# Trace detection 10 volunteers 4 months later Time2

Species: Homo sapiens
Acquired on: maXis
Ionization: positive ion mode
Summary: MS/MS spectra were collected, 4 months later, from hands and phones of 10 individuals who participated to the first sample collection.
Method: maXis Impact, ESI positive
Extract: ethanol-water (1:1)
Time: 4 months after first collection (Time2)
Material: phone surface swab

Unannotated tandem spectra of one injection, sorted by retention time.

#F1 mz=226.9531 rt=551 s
90.9776 999
158.9650 683
226.9547 107
184.9829 65
149.0899 64
127.9763 62
140.9941 61
211.1121 59
119.9755 57
145.9523 50
108.9845 48
129.9698 45
186.9842 45
211.1844 41

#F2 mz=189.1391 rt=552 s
189.1373 999
106.9064 266
149.1188 140
134.1043 133
147.9354 56

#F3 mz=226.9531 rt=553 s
158.9645 999
90.9775 461
129.9722 86
111.1205 67
143.9613 60
167.1822 60
91.9774 59
97.1024 57
167.1487 57
85.9999 51
162.9708 49
176.9792 49
184.9860 49
107.9669 47

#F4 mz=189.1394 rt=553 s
189.1386 999
106.9066 272
149.1581 197
107.9648 166
147.9307 163
149.1215 150

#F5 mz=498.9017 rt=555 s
226.9523 999
362.9280 780
90.9762 669
294.9424 533
158.9621 478
497.2865 310
491.8228 287
456.3164 255
294.9690 251
228.9545 247
252.8764 223
454.3815 223
227.9526 215
266.0105 211

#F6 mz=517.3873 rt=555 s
517.3856 999
233.1179 550
515.3907 290
234.1254 244
515.5483 184
158.9739 161
362.9225 157
515.5424 147
514.5337 145
124.1178 136
226.9476 124
460.2505 124
515.8276 124
270.3094 120

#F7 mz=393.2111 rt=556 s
393.2102 999
226.9525 244
158.9664 104
353.1312 96
391.3236 94
90.9756 92
129.0550 90
123.1133 87
216.9296 79
256.9613 65
325.2224 54

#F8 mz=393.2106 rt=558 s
393.2159 999
128.9532 121
156.1385 119
99.1171 111
193.0804 109
203.1274 105
388.8234 96
391.2054 94
175.1571 90
200.9435 90
226.9486 90
268.2092 82
390.8943 80
150.1295 78

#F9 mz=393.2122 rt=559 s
393.2077 999
125.1309 113
216.9266 110
265.9650 104
158.9638 102
80.9456 96
226.9502 92
391.3155 88
322.2644 86
391.3588 83
328.2657 60
302.2563 31
324.1858 19

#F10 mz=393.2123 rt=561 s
393.2108 999
391.2200 242
226.9522 235
158.9655 170
287.2748 150
218.9188 112
189.1217 107
216.9240 104

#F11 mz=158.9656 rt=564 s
90.9774 999
158.9641 93
135.9802 81
90.9566 58
81.1015 49

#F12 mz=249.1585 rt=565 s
249.1560 999
140.2227 39

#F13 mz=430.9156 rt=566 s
226.9546 999
158.9691 414
90.9763 283
389.3148 135
294.9375 133
133.1064 123
227.1640 117
387.2442 103
226.8607 96
227.2386 96
362.9248 96
227.9638 92
388.3495 92
333.9519 88

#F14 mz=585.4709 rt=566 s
585.4697 999
150.1269 187
583.4432 105
352.9110 86
394.8793 81
226.9552 78
560.3928 78
553.3762 75
450.8383 71
200.9580 70
242.9197 70
227.9622 67
583.8985 63
249.1672 62

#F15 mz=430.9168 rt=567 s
226.9529 999
227.9561 211
362.9262 171
363.9239 162
90.9783 152
158.9649 137
226.9986 124
429.2982 109
141.1600 96
164.1445 95
348.9479 93
99.0400 87
175.1127 87
294.9421 83

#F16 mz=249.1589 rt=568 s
249.1564 999
81.0317 225
122.0579 214
150.1265 187

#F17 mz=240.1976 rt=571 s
240.1976 999
125.0962 144
198.1939 142
139.1078 130
181.1658 120
218.0095 104
223.1198 99
129.9858 80
153.1661 78

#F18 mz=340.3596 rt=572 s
340.3555 999
112.0834 134
88.0869 119
338.1138 119
283.9983 115
272.2824 114
316.3079 110
125.1354 105
156.1360 99
216.9265 99
135.0049 93
228.2322 84
338.3298 77
177.1620 75

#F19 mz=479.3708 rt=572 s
479.3742 999
477.3263 396
477.3980 306
229.2647 263
437.4040 215
226.9562 185
413.8589 172
200.9576 164
343.2639 164
378.3308 164
437.2083 151
477.1871 151
412.8513 142
477.1436 134

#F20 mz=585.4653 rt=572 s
585.4730 999
582.6092 289
150.1295 223
514.9734 207
565.3825 197
583.4854 194
583.3492 187
158.9604 184
515.8048 184
253.0362 181
430.9183 177
583.2915 171
317.1773 161
582.3878 151

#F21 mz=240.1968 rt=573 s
240.1966 999
181.1591 150
107.9339 106
123.1111 106
163.1540 96
158.9574 80
152.1113 75
90.9756 68
140.1120 65
153.1613 57
125.0954 18

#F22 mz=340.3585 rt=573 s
340.3622 999
156.1411 318
307.2978 279
95.0852 240
102.0914 240
338.3364 201
301.0605 191

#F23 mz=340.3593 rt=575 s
340.3561 999
135.0026 260
303.2953 250
242.2446 240
97.0985 225
240.1921 225
255.1396 225
90.9718 220
95.0891 215
198.2164 200
321.3220 155
320.1316 145
338.3482 105
202.0991 30

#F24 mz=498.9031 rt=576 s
226.9522 999
158.9625 523
227.9616 260
430.9243 234
294.9317 194
362.9221 180
496.5719 168
138.1491 151
231.9358 140
265.2767 140
142.9432 135
159.9714 123
230.9185 123
244.2615 116

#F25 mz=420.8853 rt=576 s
419.2587 999
226.9490 818
376.3242 735
216.9217 669
135.0022 528
419.2154 528
302.2590 520
284.8972 487
333.2961 471
352.9058 462
355.1526 446
353.2536 429
158.9559 421
231.2059 314

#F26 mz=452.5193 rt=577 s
452.5194 999
270.3129 92
242.2936 65
376.3237 65
450.2958 65
218.9299 61
450.3634 61
242.2719 59
413.2510 55
435.2249 55
200.2244 53
228.2626 53
216.9246 52
382.3200 48

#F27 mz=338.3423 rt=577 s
150.1241 999
304.2936 983
321.3249 966
149.1311 934
151.1258 868
142.1235 852
152.1380 836
322.3102 819
95.0830 770
135.0069 770
305.1969 753
336.3281 753
226.2159 720
209.1637 622

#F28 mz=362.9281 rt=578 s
226.9524 999
158.9668 560
90.9756 136
276.0064 123
111.0766 114
176.9716 109
228.9608 105
91.9788 94
230.0613 92
92.9779 87
226.0401 87
361.1727 87
241.0661 68
159.0770 50

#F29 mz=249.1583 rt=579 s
249.1606 999
122.1393 249

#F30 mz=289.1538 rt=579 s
215.0462 999
289.1562 890
184.8924 853
233.1020 799
277.0555 745
267.0587 672
